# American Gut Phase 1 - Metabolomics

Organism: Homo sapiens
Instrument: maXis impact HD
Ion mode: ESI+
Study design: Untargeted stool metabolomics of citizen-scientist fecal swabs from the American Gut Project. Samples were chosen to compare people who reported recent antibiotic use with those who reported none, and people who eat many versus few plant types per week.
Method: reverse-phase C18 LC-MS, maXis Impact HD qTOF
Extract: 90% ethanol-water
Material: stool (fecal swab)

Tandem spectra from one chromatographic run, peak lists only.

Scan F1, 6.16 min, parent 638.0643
87.0454 0.27 / 89.0608 0.61 / 133.0853 0.75 / 166.0893 0.32 / 177.1106 0.73 / 188.1018 0.31 / 221.1404 0.32 / 247.2067 0.37 / 636.0729 0.44 / 638.0641 1.00

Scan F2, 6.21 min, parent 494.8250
89.0612 0.11 / 133.0867 0.14 / 166.0886 0.04 / 177.1118 0.07 / 183.1738 0.08 / 210.1161 0.03 / 221.1396 0.03 / 227.1998 1.00 / 228.2022 0.12 / 486.3090 0.05

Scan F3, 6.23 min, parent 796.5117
227.1994 0.03 / 228.2032 0.02 / 595.3294 0.03 / 792.5585 0.02 / 793.4767 0.03 / 793.9822 0.02 / 796.5118 1.00

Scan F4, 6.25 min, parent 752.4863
227.2006 0.02 / 551.3038 0.03 / 749.4515 0.01 / 749.9534 0.02 / 752.4860 1.00

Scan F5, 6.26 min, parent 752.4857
227.1998 0.02 / 228.2027 0.01 / 551.3045 0.03 / 752.4856 1.00

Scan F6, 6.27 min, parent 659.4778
89.0606 0.05 / 133.0856 0.06 / 227.1999 1.00 / 228.2035 0.15 / 641.4476 0.12 / 642.4507 0.04 / 659.4775 0.18

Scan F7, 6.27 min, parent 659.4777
89.0605 0.05 / 133.0854 0.06 / 177.1115 0.04 / 227.1998 1.00 / 228.2029 0.17 / 641.4478 0.16 / 642.4516 0.05 / 659.4773 0.26

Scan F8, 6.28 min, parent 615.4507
89.0604 0.05 / 133.0857 0.04 / 227.1999 1.00 / 228.2029 0.17 / 597.4219 0.13 / 598.4257 0.05 / 615.4521 0.14

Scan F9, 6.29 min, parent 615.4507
89.0602 0.04 / 133.0855 0.06 / 227.1996 1.00 / 228.2033 0.16 / 597.4204 0.18 / 598.4245 0.06 / 615.4509 0.20

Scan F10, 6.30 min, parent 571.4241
89.0606 0.04 / 133.0853 0.05 / 227.1997 1.00 / 228.2029 0.16 / 553.3948 0.16 / 554.3978 0.06 / 571.4243 0.10

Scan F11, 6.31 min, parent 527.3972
133.0854 0.03 / 227.1997 1.00 / 228.2033 0.16 / 509.3676 0.17 / 510.3727 0.05 / 527.3978 0.06

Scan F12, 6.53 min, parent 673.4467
87.0464 0.06 / 89.0628 0.08 / 177.1081 0.06 / 291.2305 0.07 / 309.2770 0.05 / 451.2280 0.06 / 670.4428 0.12 / 671.3824 0.05 / 671.4338 0.10 / 673.4489 1.00

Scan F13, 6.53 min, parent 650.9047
85.1037 0.29 / 89.0611 0.30 / 133.0875 0.49 / 177.1116 0.27 / 325.2737 1.00 / 326.2803 0.23 / 647.3799 0.30 / 648.4365 0.51 / 649.3710 0.23 / 650.9053 0.93

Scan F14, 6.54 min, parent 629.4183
89.0609 0.11 / 121.0658 0.11 / 133.0855 0.16 / 155.1030 0.09 / 221.1382 0.11 / 355.2291 0.10 / 626.4125 0.12 / 626.9155 0.10 / 627.4108 0.12 / 629.4191 1.00

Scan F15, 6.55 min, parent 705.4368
145.1015 0.04 / 173.1373 0.05 / 283.2406 0.04 / 343.2612 0.04 / 701.4916 0.04 / 701.9598 0.04 / 702.4982 0.04 / 703.4226 0.06 / 703.4603 0.05 / 705.4412 1.00

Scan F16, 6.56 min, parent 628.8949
89.0583 0.36 / 133.0846 0.65 / 177.1118 0.36 / 221.1366 0.17 / 247.2026 0.21 / 291.2325 0.16 / 329.2496 0.16 / 625.3901 0.24 / 626.4151 0.40 / 628.8959 1.00

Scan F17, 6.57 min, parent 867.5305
133.0874 0.03 / 227.1740 0.04 / 228.2022 0.06 / 628.3644 0.04 / 807.4144 0.06 / 863.5784 0.08 / 864.5452 0.04 / 864.5919 0.07 / 865.5533 0.07 / 867.5288 1.00

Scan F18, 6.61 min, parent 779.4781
133.0856 0.02 / 227.1989 0.06 / 228.2021 0.04 / 325.2747 0.03 / 723.3878 0.01 / 775.5218 0.04 / 776.4662 0.03 / 776.5367 0.03 / 777.4803 0.04 / 779.4767 1.00

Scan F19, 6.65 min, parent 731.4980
227.1996 1.00 / 228.2026 0.21 / 731.4962 0.32

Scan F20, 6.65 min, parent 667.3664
133.0867 0.09 / 227.1992 0.89 / 228.2025 0.11 / 325.2725 0.19 / 487.2990 0.13 / 547.3238 0.23 / 607.3465 0.24 / 664.4287 0.09 / 665.3888 0.19 / 667.3671 1.00

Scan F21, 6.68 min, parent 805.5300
133.0869 0.03 / 308.2625 0.02 / 309.2623 0.03 / 326.2812 0.02 / 511.3027 0.02 / 749.4007 0.02 / 801.4845 0.02 / 801.5720 0.04 / 803.5189 0.03 / 805.5297 1.00

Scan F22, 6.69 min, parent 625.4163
227.1995 0.22 / 228.2043 0.04 / 245.9380 0.04 / 331.9530 0.03 / 393.9715 0.04 / 477.9877 0.04 / 540.0058 0.08 / 558.0156 0.04 / 622.0295 1.00 / 623.0312 0.26

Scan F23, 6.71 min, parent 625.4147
227.1992 0.11 / 245.9366 0.04 / 247.9324 0.03 / 455.9859 0.03 / 475.9936 0.04 / 477.9890 0.03 / 540.0057 0.06 / 558.0140 0.04 / 622.0288 1.00 / 623.0323 0.28

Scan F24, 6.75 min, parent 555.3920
227.1995 1.00 / 228.2039 0.15 / 255.2316 0.08 / 509.3684 0.04 / 553.3295 0.04 / 555.3922 0.19

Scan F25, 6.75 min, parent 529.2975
85.1032 0.04 / 87.0451 0.03 / 89.0596 0.04 / 133.0835 0.04 / 255.2296 0.39 / 256.2368 0.04 / 303.1031 0.03 / 457.2778 0.16 / 458.2892 0.02 / 529.2995 1.00

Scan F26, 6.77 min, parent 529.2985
89.0588 0.04 / 133.0876 0.03 / 255.2302 0.39 / 256.2336 0.04 / 457.2767 0.13 / 458.2781 0.03 / 509.4120 0.03 / 526.3223 0.07 / 526.8218 0.03 / 529.2988 1.00

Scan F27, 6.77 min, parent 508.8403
133.0854 0.06 / 227.1997 1.00 / 228.2029 0.13 / 255.2312 0.28 / 256.2327 0.07 / 465.3460 0.03 / 507.2923 0.05

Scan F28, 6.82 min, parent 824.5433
255.2314 0.02 / 256.2346 0.02 / 595.3312 0.02 / 820.5927 0.02 / 824.5436 1.00

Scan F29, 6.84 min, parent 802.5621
89.0604 0.05 / 133.0853 0.07 / 177.1107 0.04 / 255.2309 1.00 / 256.2349 0.17 / 802.5613 0.08

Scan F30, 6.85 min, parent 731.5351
89.0603 0.05 / 133.0854 0.06 / 255.2310 1.00 / 256.2341 0.17 / 713.5051 0.07 / 731.5350 0.18

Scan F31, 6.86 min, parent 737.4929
735.4876 1.00 / 737.4941 0.10

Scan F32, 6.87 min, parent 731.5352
89.0603 0.06 / 133.0855 0.06 / 177.1104 0.03 / 255.2311 1.00 / 256.2341 0.17 / 713.5050 0.12 / 714.5078 0.05 / 731.5348 0.36

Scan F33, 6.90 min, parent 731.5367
89.0602 0.07 / 133.0855 0.09 / 177.1114 0.03 / 255.2310 1.00 / 256.2353 0.16 / 713.5056 0.06 / 714.5069 0.03 / 731.5328 0.14

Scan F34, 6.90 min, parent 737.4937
735.4876 1.00 / 737.4950 0.11

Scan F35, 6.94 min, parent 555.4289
133.0858 0.04 / 255.2309 1.00 / 256.2343 0.18 / 537.3997 0.23 / 538.4037 0.06 / 555.4284 0.10

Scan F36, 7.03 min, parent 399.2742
145.0920 0.10 / 165.0881 0.14 / 175.1088 0.12 / 246.2276 0.08 / 279.2290 0.11 / 291.2343 0.10 / 292.2349 0.09 / 323.2613 0.10 / 397.2620 0.09 / 399.2764 1.00

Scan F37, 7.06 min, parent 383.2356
77.0243 0.06 / 123.1124 0.06 / 137.1319 0.09 / 147.1123 0.06 / 151.1371 0.06 / 155.1252 0.06 / 229.2046 0.09 / 321.2137 0.08 / 381.2694 0.06 / 383.2397 1.00

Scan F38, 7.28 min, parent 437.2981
95.0832 0.12 / 98.9850 1.00 / 116.9960 0.15 / 189.1710 0.12 / 223.1257 0.12 / 239.1465 0.09 / 259.2321 0.10 / 377.2639 0.53 / 378.2769 0.20 / 435.2998 0.18

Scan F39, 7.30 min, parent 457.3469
165.0938 0.04 / 270.2469 0.03 / 307.2693 0.08 / 308.2662 0.05 / 309.2035 0.03 / 336.3007 0.03 / 352.3404 0.03 / 442.3489 0.03 / 455.3323 0.11 / 457.3500 1.00

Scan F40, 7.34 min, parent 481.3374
89.0607 0.25 / 133.0859 0.30 / 134.0884 0.05 / 155.1006 0.03 / 177.1123 0.16 / 221.1393 0.04 / 283.2616 1.00 / 284.2668 0.26 / 479.3359 0.05

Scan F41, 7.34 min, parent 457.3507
87.0450 0.03 / 102.0634 0.05 / 133.0871 0.10 / 163.1479 0.04 / 231.2206 0.04 / 265.1956 0.04 / 283.1852 0.04 / 283.2628 0.20 / 284.2695 0.05 / 457.3506 1.00

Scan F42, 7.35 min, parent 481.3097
87.0452 0.04 / 89.0604 0.18 / 133.0855 0.12 / 155.0976 0.03 / 177.1115 0.11 / 221.1433 0.04 / 239.2379 0.04 / 283.2629 0.87 / 284.2661 0.21 / 481.3070 1.00

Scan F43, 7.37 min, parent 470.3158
81.0707 0.04 / 89.0600 0.08 / 95.0845 0.04 / 133.0853 0.08 / 144.0782 0.05 / 188.1014 0.04 / 239.2374 0.09 / 283.2634 1.00 / 284.2632 0.23 / 470.3143 0.20

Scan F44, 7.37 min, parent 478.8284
89.0599 0.10 / 133.0852 0.10 / 177.1156 0.05 / 239.2352 0.06 / 283.2627 1.00 / 284.2643 0.16 / 470.8103 0.03

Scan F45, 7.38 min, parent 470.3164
81.0706 0.04 / 89.0605 0.10 / 95.0863 0.04 / 133.0865 0.10 / 137.1328 0.04 / 166.0889 0.06 / 239.2354 0.06 / 283.2628 1.00 / 284.2651 0.15 / 470.3121 0.08

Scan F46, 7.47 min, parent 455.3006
91.0562 0.07 / 123.1143 0.06 / 195.1388 0.06 / 222.1340 0.07 / 242.2101 0.06 / 263.1142 0.05 / 283.2630 0.13 / 333.2849 0.07 / 414.0515 0.08 / 455.2961 1.00

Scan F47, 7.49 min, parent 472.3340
89.0600 0.22 / 133.0832 0.24 / 177.1098 0.21 / 247.2366 0.10 / 283.2652 0.15 / 309.2753 0.29 / 394.4853 0.08 / 469.2672 0.10 / 469.3120 1.00 / 470.3197 0.35

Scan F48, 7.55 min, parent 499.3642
97.1022 0.70 / 155.0328 0.45 / 199.1200 0.73 / 301.2643 0.45 / 303.8256 0.45 / 317.2852 0.82 / 341.2027 0.52 / 482.2386 0.64 / 497.3325 0.79 / 497.3557 1.00

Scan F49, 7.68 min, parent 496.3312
89.0604 0.12 / 146.0894 0.10 / 149.1336 0.21 / 165.0854 0.09 / 177.1131 0.15 / 188.1015 0.14 / 217.1101 0.09 / 373.2170 0.16 / 485.3554 0.10 / 496.3318 1.00

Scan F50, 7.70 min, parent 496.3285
98.9831 0.15 / 116.9938 0.16 / 161.1310 0.14 / 177.1137 0.17 / 292.2252 0.15 / 351.1649 0.15 / 375.3026 0.24 / 489.4060 0.15 / 494.5647 0.16 / 496.3334 1.00

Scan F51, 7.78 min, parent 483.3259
121.0957 0.06 / 123.1145 0.05 / 166.0961 0.07 / 205.1927 0.05 / 207.1727 0.06 / 275.0096 0.06 / 366.1998 0.06 / 481.3463 1.00 / 481.5159 0.06 / 483.3331 0.77

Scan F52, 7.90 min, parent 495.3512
87.0457 0.03 / 89.0598 0.22 / 133.0849 0.29 / 177.1122 0.16 / 221.1370 0.03 / 311.2937 1.00 / 312.2967 0.25 / 313.3003 0.03

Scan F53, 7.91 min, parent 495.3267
87.0446 0.03 / 89.0603 0.12 / 133.0853 0.19 / 155.0953 0.04 / 177.1106 0.09 / 221.1345 0.05 / 265.1634 0.03 / 311.2948 0.80 / 312.2968 0.22 / 495.3247 1.00

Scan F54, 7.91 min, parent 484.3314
85.1043 0.04 / 89.0582 0.05 / 95.0858 0.07 / 109.1019 0.04 / 133.0840 0.09 / 166.0901 0.06 / 210.1187 0.05 / 267.2671 0.12 / 311.2942 1.00 / 312.2946 0.25

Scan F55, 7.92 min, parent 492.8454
87.0453 0.09 / 89.0611 0.19 / 95.0883 0.04 / 133.0853 0.17 / 177.1100 0.12 / 221.1360 0.05 / 267.2656 0.06 / 311.2932 1.00 / 312.2948 0.16 / 327.2049 0.04

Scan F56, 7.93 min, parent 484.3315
83.0864 0.05 / 89.0598 0.04 / 97.1026 0.04 / 109.1035 0.03 / 133.0877 0.05 / 177.1095 0.04 / 267.2652 0.05 / 311.2943 1.00 / 312.2956 0.25 / 313.2970 0.05

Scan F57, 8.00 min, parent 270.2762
184.0865 0.08 / 267.9666 0.04 / 270.2756 1.00

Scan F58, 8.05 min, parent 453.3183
98.9851 0.04 / 211.0014 0.05 / 283.1693 0.05 / 311.2968 0.13 / 318.1900 0.04 / 335.2795 0.06 / 377.1375 0.07 / 453.3137 1.00

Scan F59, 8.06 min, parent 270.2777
81.0729 0.08 / 108.0465 0.05 / 196.1435 0.08 / 207.8880 0.04 / 230.1325 0.06 / 270.2765 1.00

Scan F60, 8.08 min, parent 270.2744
99.1159 0.81 / 230.1387 1.00 / 268.2646 1.00
